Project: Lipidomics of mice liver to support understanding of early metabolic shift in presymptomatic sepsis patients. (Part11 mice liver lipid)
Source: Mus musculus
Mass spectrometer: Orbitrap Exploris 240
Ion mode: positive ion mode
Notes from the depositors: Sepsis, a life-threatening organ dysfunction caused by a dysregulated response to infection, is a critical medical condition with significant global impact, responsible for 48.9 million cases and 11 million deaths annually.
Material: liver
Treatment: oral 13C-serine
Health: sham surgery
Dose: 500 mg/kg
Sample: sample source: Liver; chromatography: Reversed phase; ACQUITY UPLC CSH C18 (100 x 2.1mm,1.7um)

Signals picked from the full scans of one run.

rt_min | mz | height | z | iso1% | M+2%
2.38 | 360.221 | 1.6e5 | - | - | -
2.38 | 654.332 | 1.6e5 | 1 | 38 | -
2.38 | 989.633 | 1.6e5 | 1 | 64 | -
2.38 | 699.361 | 1.6e5 | - | - | -
2.38 | 764.426 | 1.6e5 | 1 | 50 | -
2.38 | 1047.581 | 1.5e5 | 1 | 68 | -
2.38 | 433.175 | 1.5e5 | - | - | -
2.38 | 714.471 | 1.4e5 | 1 | 41 | -
2.38 | 579.109 | 1.4e5 | - | - | -
2.39 | 969.731 | 1.9e5 | 1 | 48 | -
2.39 | 411.269 | 1.5e5 | - | - | -
2.40 | 643.414 | 5.6e5 | 1 | 43 | -
2.40 | 690.141 | 2.5e5 | 1 | 61 | 52
2.41 | 429.089 | 7.3e5 | 1 | 42 | 25
2.41 | 447.100 | 3.2e5 | 1 | 38 | 31
2.41 | 408.309 | 3.2e5 | 1 | 27 | -
2.41 | 424.283 | 3.2e5 | 1 | 26 | -
2.41 | 537.149 | 2.2e5 | - | - | -
2.41 | 250.178 | 1.9e5 | - | - | -
2.42 | 431.384 | 8.4e5 | 1 | 27 | -
2.42 | 228.196 | 6.1e5 | 1 | 12 | -
2.42 | 582.208 | 3.3e5 | 1 | 47 | 29
2.42 | 445.400 | 2.7e5 | 1 | 33 | -
2.42 | 244.191 | 2.3e5 | - | - | -
2.42 | 297.082 | 1.6e5 | - | - | -
2.43 | 459.416 | 4.5e5 | 1 | 32 | -
2.46 | 484.436 | 3.8e5 | 1 | 34 | -
2.50 | 405.245 | 1.4e5 | - | - | -
2.51 | 421.195 | 2.5e5 | 1 | 28 | -
2.58 | 547.402 | 5.2e5 | 1 | 34 | 9
2.58 | 519.371 | 2.7e5 | 1 | 33 | -
2.58 | 474.313 | 2.5e5 | 1 | 31 | -
2.58 | 384.311 | 1.4e5 | 1 | 24 | -
2.59 | 447.100 | 3.9e5 | 1 | 37 | 26
2.59 | 469.081 | 3.5e5 | 1 | 42 | 23
2.59 | 429.089 | 2.5e5 | 1 | 38 | 24
2.59 | 464.126 | 1.9e5 | 1 | 49 | 29
2.63 | 269.226 | 4.0e5 | 1 | 22 | -
2.63 | 556.439 | 1.7e5 | 1 | 35 | -
2.64 | 627.419 | 8.5e5 | 1 | 43 | 10
2.64 | 410.399 | 6.9e5 | 1 | 28 | -
2.65 | 293.248 | 3.1e5 | 1 | 20 | -
2.67 | 328.321 | 5.4e5 | 1 | 21 | -
2.70 | 456.405 | 3.0e5 | 1 | 28 | -
2.72 | 530.376 | 3.8e5 | 1 | 38 | 7
2.72 | 457.287 | 2.8e5 | 1 | 30 | -
2.75 | 482.421 | 2.0e5 | 1 | 34 | -
2.79 | 421.195 | 2.4e5 | 1 | 24 | -
2.79 | 552.403 | 2.4e5 | 1 | 37 | -
2.80 | 415.342 | 2.0e5 | 1 | 25 | -
2.80 | 455.334 | 1.7e5 | 1 | 26 | -
2.81 | 343.263 | 1.3e6 | 1 | 25 | 4
2.82 | 360.290 | 5.9e5 | 1 | 29 | 4
2.85 | 295.300 | 2.6e5 | - | - | -
2.85 | 350.893 | 1.9e5 | - | - | -
2.91 | 225.060 | 1.5e6 | - | - | -
2.91 | 685.258 | 1.3e6 | 1 | 41 | -
2.91 | 684.257 | 1.1e6 | - | - | -
2.91 | 241.074 | 9.6e5 | - | - | -
2.91 | 225.043 | 8.9e5 | - | - | -
2.91 | 288.922 | 4.5e5 | - | - | -
2.92 | 335.258 | 1.5e6 | 1 | 36 | -
2.92 | 635.149 | 1.2e6 | 1 | 47 | -
2.92 | 299.062 | 1.1e6 | - | - | -
2.92 | 227.449 | 6.8e5 | - | - | -
2.92 | 297.083 | 6.1e5 | - | - | -
2.92 | 429.089 | 5.6e5 | - | - | -
2.92 | 700.234 | 5.2e5 | - | - | -
2.93 | 644.209 | 6.7e5 | - | - | -
2.93 | 282.905 | 5.9e5 | - | - | -
2.93 | 672.205 | 3.7e5 | - | - | -
2.94 | 655.206 | 7.0e5 | - | - | -
2.94 | 431.313 | 4.5e5 | - | - | -
2.94 | 454.389 | 4.2e5 | - | - | -
2.96 | 222.113 | 2.1e5 | - | - | -
2.97 | 350.892 | 1.8e5 | - | - | -
2.99 | 312.362 | 4.4e5 | 1 | 27 | -
2.99 | 514.391 | 3.5e5 | - | - | -
2.99 | 486.358 | 1.6e5 | - | - | -
3.00 | 367.227 | 1.0e6 | 1 | 25 | -
3.00 | 470.386 | 2.2e5 | 1 | 29 | -
3.00 | 463.282 | 1.7e5 | - | - | -
3.01 | 443.268 | 9.7e5 | 1 | 25 | -
3.01 | 763.566 | 5.5e5 | 1 | 48 | -
3.01 | 746.596 | 3.5e5 | - | - | -
3.01 | 236.168 | 3.1e5 | - | - | -
3.01 | 426.358 | 3.1e5 | 1 | 28 | -
3.01 | 447.308 | 2.8e5 | 1 | 35 | -
3.01 | 511.255 | 2.4e5 | - | - | -
3.01 | 615.142 | 2.0e5 | - | - | -
3.01 | 310.310 | 1.5e5 | - | - | -
3.02 | 515.329 | 7.2e5 | 1 | 33 | -
3.02 | 588.418 | 5.9e5 | 1 | 35 | -
3.02 | 443.163 | 3.1e5 | - | - | -
3.02 | 790.558 | 2.8e5 | 1 | 55 | -
3.02 | 395.220 | 2.1e5 | 1 | 29 | 40
3.02 | 560.386 | 2.0e5 | 1 | 39 | -
3.02 | 381.298 | 1.8e5 | - | - | -
3.02 | 431.169 | 1.6e5 | - | - | -
3.02 | 411.243 | 1.6e5 | 1 | 29 | -
3.03 | 214.918 | 1.1e6 | - | - | -
3.03 | 232.928 | 6.5e5 | - | - | -
3.03 | 371.240 | 6.1e5 | 1 | 22 | -
3.03 | 255.944 | 4.0e5 | - | - | -
3.03 | 425.152 | 3.9e5 | 1 | 29 | -
3.03 | 493.140 | 3.9e5 | 1 | 28 | -
3.03 | 614.141 | 2.9e5 | - | - | -
3.03 | 331.248 | 2.9e5 | - | - | -
3.03 | 597.504 | 2.8e5 | 1 | 31 | -
3.03 | 635.387 | 2.6e5 | 1 | 37 | -
3.03 | 466.179 | 2.4e5 | - | - | -
3.03 | 469.232 | 2.3e5 | - | - | -
3.03 | 450.201 | 2.1e5 | - | - | -
3.03 | 645.430 | 1.6e5 | - | - | -
3.03 | 387.269 | 1.6e5 | - | - | -
3.03 | 363.182 | 1.6e5 | - | - | -
3.03 | 703.375 | 1.5e5 | 1 | 51 | -
3.03 | 707.397 | 1.4e5 | - | - | -
3.04 | 220.935 | 1.8e5 | - | - | -
3.09 | 319.263 | 1.4e6 | 1 | 24 | -
3.09 | 287.237 | 1.5e5 | - | - | -
3.11 | 274.274 | 2.0e5 | - | - | -
3.12 | 501.226 | 2.9e5 | 1 | 23 | -
3.12 | 269.247 | 2.4e5 | - | - | -
3.12 | 579.244 | 1.8e5 | - | - | -
3.13 | 511.256 | 1.3e6 | - | - | -
3.13 | 591.462 | 6.2e5 | 1 | 42 | -
3.13 | 613.444 | 4.3e5 | 1 | 52 | -
3.13 | 429.279 | 3.2e5 | 1 | 29 | -
3.13 | 527.220 | 2.8e5 | 1 | 31 | -
3.13 | 370.368 | 2.3e5 | - | - | -
3.13 | 1167.784 | 2.1e5 | - | - | -
3.13 | 849.516 | 2.1e5 | 1 | 43 | -
3.13 | 847.515 | 2.0e5 | - | - | -
3.13 | 424.363 | 2.0e5 | - | - | -
3.13 | 573.451 | 1.9e5 | - | - | -
3.13 | 664.549 | 1.9e5 | - | - | -
3.13 | 528.411 | 1.9e5 | - | - | -
3.13 | 745.490 | 1.8e5 | 1 | 51 | -
3.13 | 615.455 | 1.5e5 | - | - | -
3.13 | 725.610 | 1.5e5 | - | - | -
3.14 | 741.582 | 1.1e6 | 1 | 45 | 11
3.14 | 791.547 | 1.0e6 | 1 | 44 | 36
3.14 | 557.443 | 9.6e5 | 2 | 86 | -
3.14 | 397.272 | 8.8e5 | 1 | 28 | -
3.14 | 853.538 | 6.8e5 | 1 | 58 | 23
3.14 | 768.577 | 5.6e5 | - | - | -
3.14 | 818.565 | 4.8e5 | 1 | 40 | -
3.14 | 785.597 | 4.8e5 | 1 | 67 | 35
3.14 | 762.569 | 4.7e5 | - | - | -
3.14 | 665.529 | 4.4e5 | 1 | 52 | -
3.14 | 770.535 | 3.5e5 | 1 | 73 | -
3.14 | 768.651 | 2.7e5 | - | - | -
3.14 | 790.556 | 2.4e5 | - | - | -
3.14 | 838.560 | 2.4e5 | 1 | 57 | -
3.14 | 304.300 | 2.1e5 | - | - | -
3.14 | 825.535 | 1.9e5 | - | - | -
3.14 | 707.605 | 1.7e5 | - | - | -
3.14 | 1061.785 | 1.5e5 | 1 | 86 | -
3.14 | 718.501 | 1.5e5 | 1 | 60 | -
3.15 | 1037.827 | 5.9e5 | 1 | 65 | 24
3.15 | 427.290 | 5.5e5 | 1 | 30 | 25
3.15 | 679.519 | 4.9e5 | 1 | 38 | -
3.15 | 785.549 | 4.7e5 | 1 | 42 | -
3.15 | 875.520 | 3.0e5 | 1 | 75 | 29
3.15 | 376.342 | 2.8e5 | - | - | -
3.15 | 848.517 | 2.4e5 | - | - | -
3.15 | 654.332 | 2.3e5 | 1 | 47 | -
3.15 | 694.484 | 2.2e5 | - | - | -
3.15 | 760.647 | 2.2e5 | - | - | -
3.15 | 869.563 | 2.0e5 | 1 | 60 | -
3.15 | 1006.719 | 1.9e5 | 1 | 63 | 37
3.15 | 645.433 | 1.8e5 | - | - | -
3.15 | 1127.882 | 1.8e5 | 1 | 71 | -
3.15 | 1045.818 | 1.8e5 | 1 | 68 | -
3.15 | 607.457 | 1.7e5 | - | - | -
3.15 | 540.447 | 1.6e5 | - | - | -
3.15 | 840.573 | 1.6e5 | - | - | -
3.15 | 805.568 | 1.5e5 | - | - | -
3.15 | 857.495 | 1.5e5 | - | - | -
3.15 | 449.286 | 1.4e5 | - | - | -
3.15 | 804.489 | 1.4e5 | 1 | 64 | -
3.15 | 1122.870 | 1.4e5 | - | - | -
3.15 | 520.336 | 1.4e5 | - | - | -
3.15 | 859.539 | 1.4e5 | 1 | 59 | -
3.16 | 371.240 | 9.2e5 | 1 | 18 | -
3.16 | 512.260 | 3.1e5 | - | - | -
3.16 | 331.248 | 3.1e5 | - | - | -
3.16 | 629.440 | 2.3e5 | - | - | -
3.16 | 503.328 | 2.2e5 | - | - | -
3.16 | 780.517 | 2.2e5 | 1 | 53 | -
3.16 | 846.552 | 1.7e5 | - | - | -
3.16 | 572.437 | 1.6e5 | - | - | -
3.16 | 627.424 | 1.6e5 | - | - | -
3.16 | 616.463 | 1.5e5 | - | - | -
3.17 | 769.671 | 2.3e5 | - | - | -
3.17 | 465.250 | 2.1e5 | - | - | -
3.17 | 1034.677 | 1.6e5 | 1 | 75 | -
3.18 | 770.668 | 1.2e6 | 1 | 43 | 14
3.18 | 798.699 | 9.5e5 | 1 | 54 | 16
3.18 | 784.685 | 2.9e5 | 1 | 52 | -
3.18 | 797.702 | 2.2e5 | - | - | -
3.18 | 336.326 | 2.1e5 | - | - | -
3.18 | 424.342 | 2.1e5 | - | - | -
3.18 | 350.254 | 2.0e5 | - | - | -
3.18 | 495.230 | 2.0e5 | 1 | 29 | -
3.18 | 503.223 | 1.5e5 | - | - | -
3.19 | 614.143 | 1.3e6 | 1 | 51 | 40
3.19 | 480.406 | 3.0e5 | 1 | 44 | -
3.19 | 710.394 | 1.5e5 | - | - | -
3.19 | 452.374 | 1.5e5 | - | - | -
3.20 | 772.464 | 2.8e5 | 1 | 57 | 23
3.20 | 716.401 | 2.5e5 | 1 | 49 | 22
3.23 | 550.236 | 5.7e5 | 1 | 50 | 29
3.23 | 429.089 | 4.1e5 | 1 | 36 | 24
3.23 | 345.279 | 2.3e5 | - | - | -
3.23 | 505.178 | 2.1e5 | 1 | 45 | -
3.23 | 449.115 | 1.8e5 | - | - | -
3.23 | 549.416 | 1.7e5 | - | - | -
3.23 | 379.282 | 1.6e5 | - | - | -
3.24 | 512.415 | 1.9e5 | - | - | -
3.24 | 658.203 | 1.6e5 | - | - | -
3.25 | 391.284 | 3.4e5 | 1 | 27 | -
3.25 | 464.373 | 2.5e5 | 1 | 41 | -
3.25 | 413.266 | 2.1e5 | 1 | 32 | -
3.25 | 436.343 | 1.5e5 | - | - | -
3.26 | 519.139 | 1.3e6 | 1 | 49 | 32
3.26 | 582.207 | 1.1e6 | 1 | 55 | 33
3.26 | 559.132 | 5.7e5 | 1 | 47 | 33
3.26 | 575.106 | 4.6e5 | 1 | 47 | 40
3.26 | 503.108 | 4.4e5 | 1 | 47 | 34
3.26 | 447.099 | 4.2e5 | 1 | 44 | 24
3.26 | 596.223 | 2.7e5 | 1 | 45 | 43
3.26 | 537.148 | 1.5e5 | - | - | -
3.27 | 524.130 | 3.4e5 | 1 | 35 | 36
3.27 | 779.212 | 1.6e5 | 1 | 59 | 38
3.28 | 656.226 | 3.3e5 | - | - | -
3.28 | 568.192 | 2.0e5 | - | - | -
3.28 | 778.211 | 1.7e5 | - | - | -
3.28 | 507.103 | 1.7e5 | - | - | -
3.29 | 611.168 | 3.1e5 | - | - | -
3.29 | 521.117 | 2.7e5 | 1 | 52 | 45
3.29 | 526.431 | 2.3e5 | - | - | -
3.29 | 570.458 | 2.0e5 | 1 | 35 | -
3.30 | 482.405 | 2.5e5 | - | - | -
3.31 | 214.918 | 2.4e5 | - | - | -
3.31 | 338.342 | 2.0e5 | 1 | 26 | -
3.31 | 220.935 | 1.9e5 | - | - | -
3.31 | 496.421 | 1.9e5 | - | - | -
3.31 | 556.442 | 1.6e5 | - | - | -
3.31 | 494.361 | 1.5e5 | 1 | 48 | -
3.31 | 232.928 | 1.4e5 | - | - | -
3.32 | 409.271 | 1.4e6 | 1 | 24 | 9
3.32 | 295.263 | 9.6e5 | 1 | 27 | -
3.32 | 241.180 | 8.7e5 | 1 | 18 | -
3.32 | 388.342 | 8.0e5 | 1 | 24 | -
3.32 | 263.237 | 7.5e5 | 1 | 19 | -
3.32 | 414.358 | 4.3e5 | - | - | -
3.32 | 312.290 | 3.3e5 | 1 | 22 | -
3.32 | 245.226 | 2.4e5 | - | - | -
3.32 | 438.379 | 2.3e5 | 1 | 35 | -
3.32 | 258.098 | 1.5e5 | - | - | -
3.34 | 444.405 | 1.0e6 | 1 | 26 | -
3.34 | 430.389 | 4.9e5 | 1 | 32 | -
3.34 | 593.158 | 3.1e5 | 1 | 52 | 38
3.35 | 588.447 | 2.0e5 | 1 | 50 | -
3.39 | 452.446 | 4.8e5 | 1 | 30 | -
3.40 | 707.594 | 1.7e5 | 1 | 44 | -
3.41 | 340.285 | 2.1e5 | 2 | 55 | -
3.43 | 297.082 | 4.0e5 | - | - | -
3.43 | 355.070 | 2.8e5 | 1 | 25 | 16
3.44 | 593.158 | 3.3e5 | 1 | 53 | 31
3.44 | 431.068 | 3.1e5 | 1 | 32 | 21
3.44 | 345.279 | 2.8e5 | 1 | 22 | -
3.44 | 299.062 | 2.0e5 | 1 | 16 | -
3.44 | 633.148 | 1.7e5 | 1 | 65 | -
3.44 | 396.311 | 1.5e5 | - | - | -
3.44 | 670.242 | 1.5e5 | - | - | -
3.45 | 538.145 | 7.4e5 | 1 | 45 | 30
3.45 | 656.226 | 3.6e5 | 1 | 58 | 30
3.45 | 630.173 | 3.5e5 | 1 | 62 | 49
3.45 | 521.118 | 2.6e5 | 1 | 52 | -
3.45 | 649.124 | 1.4e5 | 1 | 51 | -
3.46 | 658.204 | 1.6e5 | - | - | -
3.51 | 558.405 | 2.3e5 | 1 | 35 | -
3.51 | 512.467 | 2.3e5 | 1 | 37 | -
3.51 | 485.319 | 1.4e5 | 1 | 29 | -
3.55 | 546.407 | 1.1e6 | 1 | 37 | 6
3.55 | 473.318 | 8.5e5 | 1 | 31 | -
3.55 | 368.425 | 7.9e5 | 1 | 28 | 4
3.55 | 518.375 | 2.5e5 | 1 | 35 | -
3.56 | 555.362 | 3.3e5 | 1 | 43 | -
3.56 | 584.451 | 3.1e5 | 1 | 44 | -
3.56 | 321.279 | 1.9e5 | 1 | 27 | -
3.57 | 566.176 | 6.4e5 | 1 | 57 | 34
3.57 | 299.062 | 3.8e5 | 1 | 22 | 16
3.57 | 223.064 | 2.5e5 | - | - | -
3.57 | 297.082 | 1.8e5 | - | - | -
3.57 | 580.192 | 1.5e5 | - | - | -
3.59 | 645.434 | 2.9e5 | 1 | 43 | -
3.59 | 640.479 | 2.8e5 | 1 | 48 | 30
3.61 | 355.070 | 3.1e5 | 1 | 29 | 16
3.62 | 478.178 | 3.7e5 | 1 | 42 | 23
3.63 | 362.298 | 1.3e6 | 2 | 45 | -
3.65 | 562.402 | 4.5e5 | 1 | 47 | -
3.65 | 489.313 | 3.0e5 | 1 | 32 | -
3.66 | 838.560 | 2.1e5 | 1 | 62 | 25
3.66 | 701.527 | 1.7e5 | 3 | 66 | -
3.67 | 546.407 | 3.5e5 | 1 | 31 | -
3.68 | 481.284 | 9.8e5 | 1 | 33 | -
3.68 | 497.258 | 5.6e5 | 1 | 33 | -
3.68 | 560.423 | 4.0e5 | 1 | 41 | -
3.68 | 502.344 | 3.1e5 | - | - | -
3.68 | 407.315 | 2.7e5 | - | - | -
3.68 | 480.406 | 1.7e5 | - | - | -
3.68 | 740.222 | 1.6e5 | 3 | 79 | -
3.68 | 403.240 | 1.6e5 | - | - | -
3.74 | 227.449 | 8.1e5 | - | - | -
3.74 | 359.028 | 6.4e5 | - | - | -
3.74 | 389.397 | 5.1e5 | - | - | -
3.75 | 762.275 | 1.3e6 | - | - | -
3.75 | 297.082 | 1.3e6 | - | - | -
3.75 | 429.089 | 1.1e6 | - | - | -
3.75 | 363.289 | 1.0e6 | - | - | -
3.75 | 299.062 | 1.0e6 | - | - | -
3.75 | 430.089 | 6.1e5 | - | - | -
3.76 | 743.240 | 9.1e5 | - | - | -
3.76 | 225.043 | 6.7e5 | - | - | -
3.76 | 360.363 | 5.7e5 | - | - | -
3.76 | 519.139 | 5.1e5 | - | - | -
3.77 | 656.227 | 1.3e6 | 1 | 60 | -
3.77 | 388.394 | 1.3e6 | - | - | -
3.77 | 633.151 | 9.5e5 | 1 | 55 | -
3.78 | 521.118 | 5.3e5 | - | - | -
3.79 | 790.557 | 3.1e5 | - | - | -
3.79 | 222.112 | 2.0e5 | - | - | -
3.79 | 512.416 | 1.6e5 | - | - | -
3.79 | 452.395 | 1.6e5 | - | - | -
3.80 | 778.582 | 2.1e5 | - | - | -
3.80 | 816.573 | 1.8e5 | - | - | -
3.82 | 354.410 | 4.6e5 | 1 | 32 | -
3.82 | 544.391 | 3.4e5 | 1 | 37 | -
3.82 | 656.471 | 1.8e5 | - | - | -
3.83 | 572.422 | 1.2e6 | 1 | 37 | -
3.83 | 499.334 | 8.1e5 | 1 | 37 | 8
3.85 | 347.294 | 2.2e5 | - | - | -
3.85 | 798.561 | 1.4e5 | 1 | 56 | -
3.86 | 814.559 | 2.4e5 | 1 | 59 | -
3.89 | 774.563 | 1.7e5 | - | - | -
3.91 | 340.394 | 1.1e6 | 1 | 25 | -
3.91 | 360.324 | 4.3e5 | 1 | 22 | -
3.91 | 675.676 | 3.8e5 | 1 | 51 | -
3.91 | 560.423 | 2.2e5 | 1 | 35 | -
3.91 | 694.525 | 1.6e5 | 1 | 41 | -
3.91 | 720.874 | 1.5e5 | - | - | -
3.91 | 376.298 | 1.5e5 | - | - | -
3.92 | 860.544 | 3.8e5 | 1 | 58 | 18
3.92 | 624.520 | 3.3e5 | 1 | 43 | -
3.92 | 596.488 | 1.7e5 | 1 | 43 | -
3.94 | 688.162 | 1.0e6 | 1 | 61 | 45
3.94 | 407.316 | 1.5e5 | 1 | 25 | -
3.95 | 638.463 | 2.3e5 | 1 | 45 | -
3.99 | 886.559 | 1.4e5 | 1 | 49 | -
4.01 | 371.240 | 3.0e5 | 1 | 18 | -
4.01 | 645.436 | 1.6e5 | - | - | -
4.02 | 586.439 | 6.4e5 | 1 | 41 | 11
4.02 | 513.349 | 6.0e5 | 1 | 34 | -
4.02 | 269.226 | 2.4e5 | 1 | 17 | -
4.02 | 822.147 | 2.2e5 | 1 | 70 | 63
4.02 | 760.256 | 2.0e5 | 1 | 69 | 58
4.02 | 669.155 | 1.9e5 | 1 | 67 | 52
4.02 | 709.147 | 1.5e5 | 1 | 68 | 48
4.04 | 732.222 | 2.9e5 | 1 | 56 | 43
4.05 | 841.499 | 2.6e5 | 1 | 54 | -
4.06 | 398.399 | 1.9e5 | 1 | 30 | -
4.08 | 819.517 | 3.7e5 | 1 | 43 | -
4.08 | 460.363 | 1.7e5 | 1 | 32 | -
4.09 | 852.230 | 2.2e5 | - | - | -
4.09 | 814.558 | 1.6e5 | 1 | 51 | -
4.10 | 606.476 | 9.7e5 | 1 | 35 | 11
4.10 | 595.137 | 5.3e5 | 1 | 60 | 41
4.10 | 265.253 | 4.7e5 | 1 | 19 | -
4.10 | 628.195 | 4.5e5 | - | - | -
4.10 | 505.087 | 2.1e5 | 1 | 48 | 36
4.10 | 853.231 | 2.1e5 | 1 | 78 | 32
4.10 | 247.242 | 1.8e5 | - | - | -
4.10 | 419.316 | 1.7e5 | 1 | 32 | -
4.10 | 274.274 | 1.6e5 | - | - | -
4.10 | 489.313 | 1.5e5 | 1 | 42 | -
4.11 | 312.326 | 7.5e5 | 1 | 20 | -
4.11 | 705.214 | 6.6e5 | 1 | 44 | 12
4.11 | 730.245 | 3.9e5 | 1 | 68 | 52
4.11 | 568.458 | 2.8e5 | 1 | 38 | -
4.11 | 783.592 | 2.2e5 | 1 | 39 | -
4.11 | 445.120 | 1.6e5 | - | - | -
4.11 | 685.186 | 1.5e5 | 1 | 59 | 53
4.11 | 577.127 | 1.4e5 | 1 | 47 | -
4.12 | 707.169 | 1.5e5 | 1 | 58 | 50
4.13 | 617.152 | 2.4e5 | 1 | 44 | 38
4.13 | 638.271 | 1.7e5 | 1 | 59 | -
